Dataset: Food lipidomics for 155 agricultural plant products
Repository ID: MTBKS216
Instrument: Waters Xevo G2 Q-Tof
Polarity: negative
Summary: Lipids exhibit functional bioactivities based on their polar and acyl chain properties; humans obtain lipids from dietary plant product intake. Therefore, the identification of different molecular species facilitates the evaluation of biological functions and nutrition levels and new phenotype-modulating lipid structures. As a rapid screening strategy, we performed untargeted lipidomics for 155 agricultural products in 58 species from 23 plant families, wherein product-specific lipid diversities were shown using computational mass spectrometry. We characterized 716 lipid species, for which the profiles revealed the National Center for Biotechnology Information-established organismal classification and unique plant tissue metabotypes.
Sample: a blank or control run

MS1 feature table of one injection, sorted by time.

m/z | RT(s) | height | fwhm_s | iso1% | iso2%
219.850 | 428 | 4.9e2 | 2 | - | -
297.869 | 428 | 2.7e2 | 2 | - | -
191.860 | 428 | 1.7e2 | 2 | - | -
221.840 | 429 | 4.4e2 | 3 | - | -
695.465 | 429 | 2.0e2 | 5 | - | -
160.842 | 429 | 1.8e2 | 3 | - | -
257.818 | 429 | 3.3e2 | 2 | - | -
139.004 | 429 | 4.3e2 | 1 | - | -
182.843 | 429 | 2.9e2 | 3 | - | -
243.896 | 429 | 2.8e2 | 3 | - | -
158.976 | 430 | 2.8e2 | 2 | - | -
166.836 | 430 | 1.9e2 | 2 | - | -
324.717 | 430 | 5.6e2 | 2 | - | -
255.823 | 430 | 3.6e2 | 3 | - | -
107.026 | 430 | 2.7e2 | 2 | - | -
106.044 | 430 | 2.1e2 | 2 | - | -
182.838 | 430 | 3.4e2 | 1 | - | -
432.624 | 431 | 2.2e2 | 3 | - | -
130.040 | 431 | 2.5e2 | 1 | - | -
123.053 | 431 | 2.1e2 | 2 | - | -
116.029 | 431 | 1.7e2 | 2 | - | -
191.856 | 431 | 2.4e2 | 2 | - | -
119.946 | 431 | 1.7e2 | 1 | - | -
189.858 | 431 | 1.3e2 | 1 | - | -
221.843 | 431 | 4.7e2 | 3 | - | -
134.035 | 432 | 1.9e2 | 3 | - | -
106.038 | 432 | 2.0e2 | 1 | - | -
320.723 | 432 | 5.2e2 | 3 | - | -
142.881 | 432 | 3.8e2 | 4 | - | -
100.933 | 432 | 2.2e2 | 1 | - | -
286.756 | 433 | 1.6e2 | 2 | - | -
125.036 | 433 | 1.4e2 | 2 | - | -
164.837 | 433 | 1.8e2 | 2 | - | -
243.889 | 433 | 1.7e2 | 2 | - | -
695.458 | 433 | 2.3e2 | 3 | - | -
187.940 | 434 | 4.5e2 | 2 | - | -
106.040 | 434 | 1.5e2 | 3 | - | -
144.880 | 434 | 5.3e2 | 6 | - | -
299.204 | 434 | 4.9e2 | 2 | - | -
124.052 | 434 | 1.8e2 | 4 | - | -
669.457 | 434 | 1.7e2 | 1 | - | -
157.932 | 434 | 1.4e2 | 3 | - | -
195.809 | 435 | 5.1e2 | 7 | - | -
110.043 | 435 | 2.0e2 | 2 | - | -
107.023 | 435 | 4.1e2 | 2 | - | -
181.934 | 435 | 2.1e2 | 3 | - | -
182.833 | 435 | 1.7e2 | 2 | - | -
142.885 | 436 | 2.6e2 | 2 | - | -
130.041 | 436 | 2.2e2 | 1 | - | -
121.039 | 436 | 2.0e2 | 2 | - | -
191.859 | 436 | 2.0e2 | 2 | - | -
162.893 | 436 | 1.8e2 | 2 | - | -
259.813 | 436 | 3.5e2 | 3 | - | -
255.822 | 437 | 3.3e2 | 2 | - | -
142.877 | 437 | 2.7e2 | 2 | - | -
181.938 | 437 | 3.1e2 | 2 | - | -
187.864 | 437 | 1.4e2 | 1 | - | -
318.719 | 437 | 2.0e2 | 2 | - | -
243.899 | 437 | 3.7e2 | 4 | - | -
160.840 | 437 | 3.1e2 | 2 | - | -
119.025 | 437 | 1.7e2 | 3 | - | -
261.891 | 438 | 3.0e2 | 3 | - | -
149.035 | 438 | 2.8e2 | 1 | - | -
697.477 | 438 | 2.1e2 | 4 | - | -
158.975 | 438 | 2.5e2 | 1 | - | -
130.037 | 438 | 1.9e2 | 3 | - | -
123.056 | 438 | 2.2e2 | 3 | - | -
161.894 | 438 | 2.5e2 | 2 | - | -
106.044 | 438 | 1.6e2 | 4 | - | -
399.932 | 439 | 3.2e2 | 2 | - | -
119.949 | 439 | 2.0e2 | 2 | - | -
160.845 | 439 | 2.8e2 | 3 | - | -
182.840 | 439 | 2.4e2 | 3 | - | -
121.040 | 439 | 2.4e2 | 2 | - | -
122.034 | 439 | 1.9e2 | 2 | - | -
100.934 | 440 | 4.1e2 | 2 | - | -
187.941 | 440 | 2.8e2 | 3 | - | -
144.885 | 440 | 2.8e2 | 2 | - | -
257.823 | 440 | 2.6e2 | 2 | - | -
191.020 | 440 | 1.8e2 | 2 | - | -
344.192 | 441 | 1.5e2 | 2 | - | -
139.008 | 441 | 4.3e2 | 2 | - | -
123.055 | 441 | 2.3e2 | 1 | - | -
243.903 | 441 | 3.9e2 | 2 | - | -
199.806 | 441 | 3.3e2 | 7 | - | -
133.041 | 441 | 2.0e2 | 4 | - | -
261.885 | 441 | 1.7e2 | 1 | - | -
286.758 | 442 | 2.3e2 | 3 | - | -
199.800 | 443 | 2.5e2 | 3 | - | -
146.878 | 443 | 2.2e2 | 2 | - | -
671.469 | 443 | 4.4e2 | 2 | - | -
189.861 | 443 | 2.3e2 | 3 | - | -
199.812 | 444 | 2.6e2 | 5 | - | -
216.882 | 444 | 3.4e2 | 2 | - | -
111.011 | 444 | 1.4e2 | 2 | - | -
297.871 | 444 | 1.3e2 | 5 | - | -
221.838 | 444 | 3.9e2 | 4 | - | -
160.839 | 444 | 2.6e2 | 3 | - | -
257.822 | 444 | 1.8e2 | 3 | - | -
146.966 | 445 | 5.4e2 | 4 | - | -
144.884 | 445 | 4.6e2 | 3 | - | -
100.936 | 445 | 2.3e2 | 4 | - | -
299.202 | 445 | 4.8e2 | 2 | - | -
322.720 | 446 | 4.0e2 | 8 | - | -
199.808 | 446 | 3.9e2 | 3 | - | -
142.878 | 446 | 2.7e2 | 3 | - | -
146.882 | 446 | 2.5e2 | 2 | - | -
492.103 | 446 | 1.8e2 | 2 | - | -
138.018 | 446 | 2.4e2 | 2 | - | -
122.033 | 446 | 2.0e2 | 3 | - | -
255.822 | 446 | 3.0e2 | 4 | - | -
107.023 | 446 | 2.3e2 | 5 | - | -
286.759 | 446 | 1.7e2 | 2 | - | -
119.943 | 446 | 1.7e2 | 2 | - | -
151.052 | 446 | 1.3e2 | 2 | - | -
124.056 | 447 | 3.5e2 | 2 | - | -
182.835 | 447 | 2.2e2 | 2 | - | -
164.840 | 447 | 1.6e2 | 2 | - | -
320.719 | 448 | 5.4e2 | 4 | - | -
142.884 | 448 | 4.9e2 | 2 | - | -
199.804 | 448 | 3.7e2 | 9 | - | -
136.052 | 448 | 2.4e2 | 5 | - | -
100.932 | 448 | 2.4e2 | 3 | - | -
158.977 | 448 | 5.4e2 | 2 | - | -
181.934 | 448 | 4.0e2 | 1 | - | -
136.045 | 448 | 3.3e2 | 3 | - | -
288.758 | 448 | 2.1e2 | 2 | - | -
181.059 | 448 | 1.7e2 | 3 | - | -
199.808 | 448 | 3.9e2 | 3 | - | -
318.719 | 448 | 3.8e2 | 3 | - | -
119.948 | 448 | 1.8e2 | 6 | - | -
223.838 | 448 | 1.7e2 | 4 | - | -
100.938 | 448 | 1.6e2 | 2 | - | -
144.879 | 449 | 3.7e2 | 2 | - | -
134.038 | 449 | 3.1e2 | 3 | - | -
121.034 | 449 | 2.2e2 | 2 | - | -
137.035 | 449 | 2.0e2 | 2 | - | -
243.901 | 449 | 1.5e2 | 2 | - | -
695.475 | 449 | 1.5e2 | 1 | - | -
669.445 | 449 | 1.3e2 | 2 | - | -
245.894 | 449 | 2.0e2 | 1 | - | -
157.049 | 449 | 1.3e2 | 3 | - | -
324.712 | 450 | 3.1e2 | 4 | - | -
133.040 | 450 | 4.2e2 | 2 | - | -
127.048 | 450 | 2.3e2 | 1 | - | -
142.880 | 451 | 3.5e2 | 2 | - | -
123.052 | 451 | 3.5e2 | 1 | - | -
695.460 | 451 | 1.3e2 | 2 | - | -
130.040 | 451 | 2.2e2 | 1 | - | -
204.938 | 451 | 2.1e2 | 3 | - | -
259.818 | 451 | 1.4e2 | 4 | - | -
430.622 | 451 | 1.5e2 | 2 | - | -
123.060 | 452 | 2.4e2 | 3 | - | -
286.754 | 452 | 2.0e2 | 2 | - | -
221.839 | 452 | 4.7e2 | 2 | - | -
195.814 | 452 | 3.4e2 | 3 | - | -
146.876 | 452 | 1.3e2 | 3 | - | -
299.204 | 453 | 4.6e2 | 4 | - | -
297.871 | 453 | 1.4e2 | 2 | - | -
142.884 | 454 | 5.0e2 | 4 | - | -
195.810 | 454 | 5.0e2 | 5 | - | -
326.712 | 454 | 1.5e2 | 2 | - | -
181.938 | 454 | 1.2e2 | 3 | - | -
255.819 | 454 | 2.5e2 | 2 | - | -
144.056 | 454 | 1.3e2 | 2 | - | -
158.973 | 455 | 2.3e2 | 3 | - | -
182.838 | 455 | 2.1e2 | 2 | - | -
320.719 | 455 | 5.5e2 | 3 | - | -
112.983 | 455 | 1.8e2 | 2 | - | -
430.623 | 455 | 2.8e2 | 2 | - | -
130.041 | 455 | 1.6e2 | 2 | - | -
121.036 | 456 | 4.2e2 | 1 | - | -
124.055 | 456 | 3.6e2 | 2 | - | -
107.024 | 456 | 1.4e2 | 5 | - | -
199.807 | 456 | 3.3e2 | 6 | - | -
257.817 | 456 | 2.7e2 | 2 | - | -
243.900 | 456 | 1.7e2 | 2 | - | -
148.049 | 457 | 4.6e2 | 1 | - | -
123.054 | 457 | 2.3e2 | 1 | - | -
318.715 | 457 | 2.1e2 | 5 | - | -
263.894 | 457 | 2.2e2 | 1 | - | -
182.840 | 458 | 2.0e2 | 2 | - | -
324.716 | 458 | 4.3e2 | 5 | - | -
221.844 | 458 | 3.8e2 | 4 | - | -
136.054 | 458 | 2.3e2 | 2 | - | -
100.932 | 458 | 3.7e2 | 2 | - | -
162.837 | 459 | 5.3e2 | 2 | - | -
158.975 | 459 | 2.3e2 | 1 | - | -
182.834 | 459 | 1.9e2 | 2 | - | -
120.056 | 459 | 1.5e2 | 2 | - | -
121.039 | 459 | 2.5e2 | 3 | - | -
137.034 | 459 | 2.4e2 | 1 | - | -
162.887 | 460 | 1.5e2 | 1 | - | -
261.894 | 460 | 2.6e2 | 2 | - | -
169.051 | 460 | 2.4e2 | 2 | - | -
255.826 | 460 | 2.0e2 | 2 | - | -
195.811 | 460 | 5.6e2 | 6 | - | -
288.751 | 460 | 2.1e2 | 4 | - | -
669.455 | 460 | 1.9e2 | 2 | - | -
318.716 | 461 | 3.0e2 | 3 | - | -
